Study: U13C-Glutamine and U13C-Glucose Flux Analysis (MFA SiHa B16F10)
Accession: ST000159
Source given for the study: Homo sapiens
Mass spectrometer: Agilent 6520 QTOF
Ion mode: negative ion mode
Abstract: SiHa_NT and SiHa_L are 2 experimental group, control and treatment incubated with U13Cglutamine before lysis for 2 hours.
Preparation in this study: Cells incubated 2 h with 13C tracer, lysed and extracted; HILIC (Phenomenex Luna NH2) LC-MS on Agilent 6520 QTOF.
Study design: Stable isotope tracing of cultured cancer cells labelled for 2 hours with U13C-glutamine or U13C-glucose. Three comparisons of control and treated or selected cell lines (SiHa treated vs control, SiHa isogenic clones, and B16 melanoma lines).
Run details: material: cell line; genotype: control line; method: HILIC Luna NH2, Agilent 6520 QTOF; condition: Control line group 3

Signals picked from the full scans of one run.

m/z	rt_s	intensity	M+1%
118.042	366	1.5e3	-
546.129	366	1.2e3	-
345.089	367	3.4e3	-
223.048	367	1.7e3	-
673.497	367	1.3e3	-
765.544	369	1.6e3	-
672.495	371	2.6e3	-
115.044	371	2.2e3	-
344.095	371	1.5e3	-
832.579	371	1.3e3	-
173.095	371	1.3e3	-
691.977	371	1.1e3	-
774.543	372	3.0e3	-
375.133	372	1.2e3	-
602.326	373	2.1e3	-
275.105	373	1.6e3	-
750.541	374	2.1e3	50
831.594	375	1.4e3	-
128.034	375	1.1e3	-
407.157	375	1.1e3	-
115.042	376	2.2e3	-
182.044	376	1.4e3	-
352.148	376	1.1e3	-
764.551	377	3.6e3	50
204.080	377	1.1e3	-
802.591	380	1.6e3	-
777.571	380	1.5e3	-
352.143	380	1.5e3	-
830.591	381	2.6e3	-
767.543	381	1.0e3	-
598.306	382	1.3e3	-
317.128	382	1.2e3	-
751.542	382	1.1e3	-
258.920	382	1.1e3	-
391.123	383	3.7e3	-
223.050	383	2.4e3	-
413.169	383	1.8e3	-
702.512	383	1.2e3	-
237.090	383	1.1e3	-
387.164	383	1.0e3	-
274.055	383	1.0e3	-
388.127	384	1.6e3	-
177.042	384	1.5e3	-
275.109	384	1.2e3	-
233.047	385	1.3e3	-
698.512	386	3.2e3	-
289.063	386	2.0e3	31
176.983	386	1.4e3	-
334.133	386	1.3e3	-
619.290	386	1.0e3	46
466.173	387	1.2e3	45
323.105	388	1.5e3	-
156.946	388	1.2e3	-
392.290	388	1.0e3	-
597.304	389	3.0e3	-
182.046	389	2.1e3	-
325.033	389	1.3e3	-
286.097	389	1.1e3	-
803.592	389	1.1e3	-
165.067	390	2.0e3	-
116.962	390	1.6e3	-
127.051	390	1.1e3	-
317.124	391	1.1e3	-
247.043	392	3.1e3	-
141.016	392	2.6e3	-
417.073	392	1.9e3	-
331.267	392	1.8e3	-
215.033	392	1.7e3	-
177.040	392	1.7e3	-
635.208	392	1.3e3	-
121.029	392	1.0e3	-
229.094	393	2.6e3	-
291.100	393	1.1e3	-
193.058	394	3.1e3	-
728.523	394	1.5e3	-
832.541	394	1.4e3	-
131.073	394	1.0e3	-
441.132	395	3.6e3	42
174.059	395	2.7e3	-
249.030	395	2.3e3	-
318.096	395	1.7e3	-
173.098	395	1.4e3	-
343.093	396	2.0e3	-
194.939	396	1.7e3	-
229.133	396	1.5e3	-
174.101	396	1.1e3	-
335.137	397	2.0e3	-
442.188	397	1.2e3	-
958.971	397	1.1e3	-
170.043	397	1.0e3	-
171.006	399	1.9e3	-
318.102	399	1.6e3	-
601.305	399	1.3e3	-
325.029	399	1.1e3	-
263.018	399	1.1e3	-
289.063	400	2.1e3	-
375.133	400	1.4e3	-
165.061	401	2.1e3	-
253.020	401	1.2e3	-
367.242	401	1.1e3	-
575.484	402	1.8e3	-
232.923	402	1.5e3	-
571.287	402	1.3e3	-
242.079	403	2.8e3	-
136.936	403	2.6e3	-
373.067	404	1.1e3	-
794.556	405	3.1e3	-
334.139	405	1.3e3	-
758.566	405	1.1e3	-
802.590	405	1.0e3	-
231.081	406	1.0e3	-
599.502	407	2.5e3	-
318.096	407	1.6e3	-
352.143	407	1.4e3	-
388.134	407	1.3e3	-
574.297	407	1.1e3	-
156.948	407	1.0e3	-
795.559	408	1.6e3	-
105.038	408	1.2e3	-
233.043	408	1.1e3	-
578.499	409	2.3e3	-
832.520	409	2.1e3	60
600.514	409	1.3e3	-
155.946	409	1.3e3	-
194.937	409	1.3e3	-
584.518	409	1.2e3	-
186.973	409	1.0e3	-
391.126	410	2.4e3	-
580.505	410	2.3e3	-
279.080	410	1.2e3	-
576.490	411	1.9e3	40
115.040	411	1.2e3	-
172.096	411	1.1e3	-
352.147	411	1.1e3	-
291.104	412	1.4e3	-
466.171	412	1.3e3	-
699.506	413	1.8e3	-
807.507	413	1.4e3	-
796.559	413	1.3e3	-
280.023	413	1.1e3	-
673.483	413	1.0e3	-
173.957	414	2.2e3	-
582.510	416	2.1e3	-
286.099	416	1.8e3	-
131.072	416	1.6e3	-
173.092	417	1.6e3	-
174.955	418	1.7e3	-
280.026	418	1.7e3	29
291.099	418	1.5e3	-
601.230	418	1.2e3	-
366.149	419	2.9e3	21
806.502	419	2.5e3	-
407.155	419	2.3e3	-
333.119	419	1.6e3	-
556.206	419	1.3e3	-
386.816	419	1.3e3	-
149.050	419	1.0e3	-
534.221	420	3.6e3	25
537.507	420	3.2e3	-
208.071	420	2.1e3	-
352.142	420	1.2e3	-
850.626	420	1.1e3	-
209.066	420	1.0e3	-
203.078	421	2.5e3	-
352.077	421	1.4e3	-
165.058	421	1.0e3	-
176.985	421	1.0e3	-
289.061	422	1.8e3	-
318.096	422	1.5e3	-
399.096	422	1.3e3	-
392.137	423	3.0e3	41
600.234	423	2.1e3	-
116.962	423	1.7e3	-
345.115	423	1.7e3	-
809.513	423	1.6e3	-
218.022	423	1.5e3	-
437.168	424	3.0e3	-
272.101	424	1.9e3	-
542.524	424	1.6e3	-
546.537	424	1.3e3	37
360.125	424	1.2e3	-
600.535	425	1.8e3	-
173.956	425	1.6e3	-
275.105	425	1.5e3	-
716.527	425	1.3e3	-
848.615	425	1.2e3	-
823.588	425	1.2e3	-
540.516	425	1.1e3	-
390.813	425	1.0e3	-
317.123	425	1.0e3	-
598.532	426	1.9e3	-
600.529	426	1.7e3	-
390.808	426	1.1e3	-
115.074	426	1.1e3	-
156.945	426	1.1e3	-
791.547	426	1.0e3	-
602.544	427	2.0e3	-
599.514	427	1.5e3	-
176.982	427	1.2e3	-
808.513	428	2.4e3	-
